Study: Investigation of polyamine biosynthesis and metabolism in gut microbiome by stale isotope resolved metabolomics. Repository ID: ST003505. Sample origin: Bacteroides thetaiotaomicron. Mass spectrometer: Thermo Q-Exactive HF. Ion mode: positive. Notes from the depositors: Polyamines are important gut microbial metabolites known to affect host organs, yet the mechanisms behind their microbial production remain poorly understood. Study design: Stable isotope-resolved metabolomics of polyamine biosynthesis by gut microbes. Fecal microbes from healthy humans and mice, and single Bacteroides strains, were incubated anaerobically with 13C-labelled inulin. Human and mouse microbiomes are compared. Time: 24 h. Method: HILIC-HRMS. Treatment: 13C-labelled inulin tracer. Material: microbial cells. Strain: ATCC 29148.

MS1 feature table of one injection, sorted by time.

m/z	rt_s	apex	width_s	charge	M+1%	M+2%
306.166	321	4.6e5	19	-	-	-
331.126	321	2.2e5	10	-	-	-
206.175	322	1.2e6	20	-	-	-
281.113	322	9.3e5	42	-	-	-
155.010	322	5.4e5	26	-	-	-
213.106	322	2.9e5	11	-	-	-
196.091	322	1.1e6	17	-	-	-
411.394	322	7.7e5	13	-	-	-
441.405	322	2.2e5	21	-	-	-
148.060	324	2.5e6	70	-	-	-
132.096	324	1.3e6	12	-	-	-
400.718	324	4.0e5	10	2	57	-
115.087	325	1.5e6	3	-	-	-
132.188	325	7.6e5	6	-	-	-
227.139	325	3.3e5	15	-	-	-
248.059	325	2.6e5	24	-	-	-
371.156	325	2.5e5	14	-	-	-
428.213	325	2.2e5	16	-	-	-
298.151	325	2.2e5	14	-	-	-
344.181	326	1.3e6	23	-	-	-
286.104	326	5.3e5	20	-	-	-
253.093	326	4.4e5	21	-	-	-
259.627	326	4.4e5	8	-	-	-
409.171	326	4.3e5	22	-	-	-
178.090	326	3.5e5	23	-	-	-
384.187	326	2.2e5	26	-	-	-
131.997	326	3.3e5	22	-	-	-
239.102	327	7.0e5	11	-	-	-
244.093	327	5.9e5	24	-	-	-
225.087	327	3.9e5	8	-	-	-
467.420	327	3.7e5	50	-	-	-
352.150	327	3.0e5	14	-	-	-
243.121	327	2.3e5	16	-	-	-
132.096	327	1.8e6	10	-	-	-
511.251	327	1.0e6	17	1	30	-
277.139	327	6.4e5	28	-	-	-
228.098	327	2.4e5	22	-	-	-
178.053	328	6.9e5	10	-	-	-
132.270	328	2.5e5	10	-	-	-
128.071	328	2.4e5	13	-	-	-
345.185	328	2.3e5	20	-	-	-
194.139	328	2.2e5	2	-	-	-
471.442	329	3.8e5	18	-	-	-
284.135	330	2.6e6	21	1	13	-
331.161	330	5.8e5	14	-	-	-
357.176	330	5.1e5	17	-	-	-
169.061	330	4.3e5	10	-	-	-
182.092	330	2.2e5	12	-	-	-
367.149	330	9.8e5	14	-	-	-
132.205	331	8.9e5	5	-	-	-
402.198	331	5.5e5	18	-	-	-
405.197	332	5.3e5	19	-	-	-
251.125	332	3.8e5	12	-	-	-
452.420	332	3.1e5	16	-	-	-
271.176	332	2.8e5	13	-	-	-
318.166	332	6.0e5	24	-	-	-
116.084	332	2.7e5	12	-	-	-
270.145	333	6.0e5	34	-	-	-
355.172	333	8.4e5	10	-	-	-
286.310	334	5.3e5	21	-	-	-
164.037	334	3.5e5	13	-	-	-
398.203	334	2.5e5	16	-	-	-
135.109	334	2.2e5	23	-	-	-
359.265	335	1.8e6	15	1	28	-
375.187	335	9.5e5	38	1	20	-
458.308	335	6.0e5	15	-	-	-
97.076	335	3.3e5	13	-	-	-
387.271	335	3.1e5	20	-	-	-
364.172	335	2.3e5	4	-	-	-
132.091	335	1.3e6	6	-	-	-
217.097	335	1.1e6	10	1	15	-
132.113	335	7.6e5	15	-	-	-
156.077	335	7.6e5	16	-	-	-
204.098	335	6.2e5	21	-	-	-
440.213	335	2.3e5	15	-	-	-
314.171	335	2.2e5	13	-	-	-
148.080	336	9.4e5	19	-	-	-
334.160	336	7.0e5	35	-	-	-
283.115	336	5.2e5	12	-	-	-
341.156	336	4.8e5	13	-	-	-
229.166	336	4.4e5	8	-	-	-
383.203	336	4.3e5	13	-	-	-
228.111	336	3.6e5	9	-	-	-
455.224	336	3.4e5	14	-	-	-
162.076	336	3.3e5	15	-	-	-
132.111	336	1.2e6	9	-	-	-
304.874	336	3.2e5	8	-	-	-
131.997	337	1.7e6	4	-	-	-
132.208	337	1.1e6	6	-	-	-
132.114	337	6.9e5	4	-	-	-
61.040	337	3.3e5	19	-	-	-
305.145	337	2.9e5	15	-	-	-
75.032	337	2.9e5	14	-	-	-
146.081	337	2.6e5	18	-	-	-
212.103	337	2.4e5	4	-	-	-
70.066	338	4.4e5	11	-	-	-
110.072	338	2.4e5	13	-	-	-
247.129	339	2.7e6	48	1	13	11
248.124	339	2.6e6	13	1	11	-
263.196	339	8.8e5	10	-	-	-
173.128	339	3.7e5	15	-	-	-
231.170	339	2.3e5	20	-	-	-
261.155	339	2.3e5	14	-	-	-
221.092	339	2.8e6	10	-	-	-
207.097	339	2.5e6	17	1	12	8
131.663	339	9.4e5	5	-	-	-
132.542	339	8.7e5	6	-	-	-
348.176	339	7.9e5	58	-	-	-
146.027	339	5.1e5	10	-	-	-
189.087	339	4.8e5	62	-	-	-
214.101	339	4.1e5	17	-	-	-
347.192	339	2.8e5	12	-	-	-
118.084	339	2.5e5	10	-	-	-
263.114	339	2.3e5	13	-	-	-
278.171	340	8.0e5	15	-	-	-
275.135	340	5.5e5	16	-	-	-
445.204	340	2.3e5	5	-	-	-
430.302	340	2.3e5	15	-	-	-
267.108	341	9.6e5	16	-	-	-
319.161	341	7.4e5	10	-	-	-
222.095	341	3.2e5	12	-	-	-
152.070	341	2.6e5	12	-	-	-
132.188	342	2.5e6	7	1	7	-
370.233	342	4.2e5	46	-	-	-
132.091	342	3.7e5	5	-	-	-
86.142	342	3.7e5	7	-	-	-
131.997	342	1.2e6	5	-	-	-
542.256	342	5.8e5	16	1	32	-
204.123	343	3.7e5	13	-	-	-
104.071	343	1.3e6	18	-	-	-
90.055	343	6.4e5	23	-	-	-
139.098	343	3.9e5	13	-	-	-
218.113	344	2.1e6	17	1	10	-
133.032	344	1.5e6	4	-	-	-
388.182	344	9.6e5	19	1	22	-
471.219	344	5.3e5	22	-	-	-
172.108	344	3.7e5	6	-	-	-
441.405	344	2.3e5	15	-	-	-
435.244	344	2.2e5	10	-	-	-
293.145	344	4.4e5	19	-	-	-
245.149	346	2.4e5	22	-	-	-
133.108	346	8.8e5	18	-	-	-
212.103	346	2.2e5	6	-	-	-
132.109	347	2.0e6	9	-	-	-
258.279	347	4.8e5	21	-	-	-
441.254	347	3.5e5	20	-	-	-
470.439	348	2.2e6	59	-	-	-
243.145	348	7.6e5	22	-	-	-
302.134	348	3.9e5	17	-	-	-
87.100	349	2.7e6	4	-	-	-
132.206	349	7.7e5	6	-	-	-
151.123	349	3.0e5	10	-	-	-
132.188	349	1.6e6	3	-	-	-
111.044	349	7.2e5	10	-	-	-
86.061	349	2.3e5	55	-	-	-
132.016	350	1.0e6	8	-	-	-
151.058	350	6.0e5	5	-	-	-
132.116	350	4.0e5	11	-	-	-
89.071	350	2.6e5	12	-	-	-
113.108	350	2.2e5	6	-	-	-
132.272	350	3.5e5	16	-	-	-
287.171	351	2.6e5	22	-	-	-
299.687	351	2.9e5	15	-	-	-
429.209	351	2.8e5	21	-	-	-
440.753	352	8.6e5	13	-	-	-
269.160	352	7.5e5	15	1	19	-
296.127	352	2.9e5	15	-	-	-
132.114	352	2.4e5	7	-	-	-
176.139	353	7.1e5	19	-	-	-
89.079	353	3.2e5	94	-	-	-
74.024	353	2.2e5	10	-	-	-
415.201	354	3.2e5	17	-	-	-
132.096	354	2.2e6	12	-	-	-
132.188	354	2.2e6	5	1	8	-
304.874	354	4.3e5	9	-	-	-
138.122	354	3.3e5	15	-	-	-
117.048	354	2.2e5	15	-	-	-
132.014	355	1.6e6	5	-	-	-
245.132	355	1.3e6	36	1	12	-
132.097	356	2.0e6	7	-	-	-
134.035	356	1.1e6	18	-	-	-
120.048	356	7.4e5	17	-	-	-
86.142	356	3.7e5	6	-	-	-
87.027	356	2.9e5	14	-	-	-
284.331	356	2.4e5	28	-	-	-
144.102	357	2.6e6	13	1	12	-
102.037	357	1.2e6	16	-	-	-
131.997	357	7.2e5	4	-	-	-
61.012	357	6.1e5	7	-	-	-
132.113	357	5.3e5	7	-	-	-
235.165	357	4.5e5	11	-	-	-
149.527	357	4.2e5	15	-	-	-
316.161	357	3.8e5	16	-	-	-
86.051	357	3.4e5	6	-	-	-
227.139	357	2.6e5	17	-	-	-
427.185	357	2.4e5	16	-	-	-
69.070	357	1.3e6	15	-	-	-
102.055	357	1.1e6	15	-	-	-
132.208	357	5.1e5	5	-	-	-
150.592	357	3.8e5	7	-	-	-
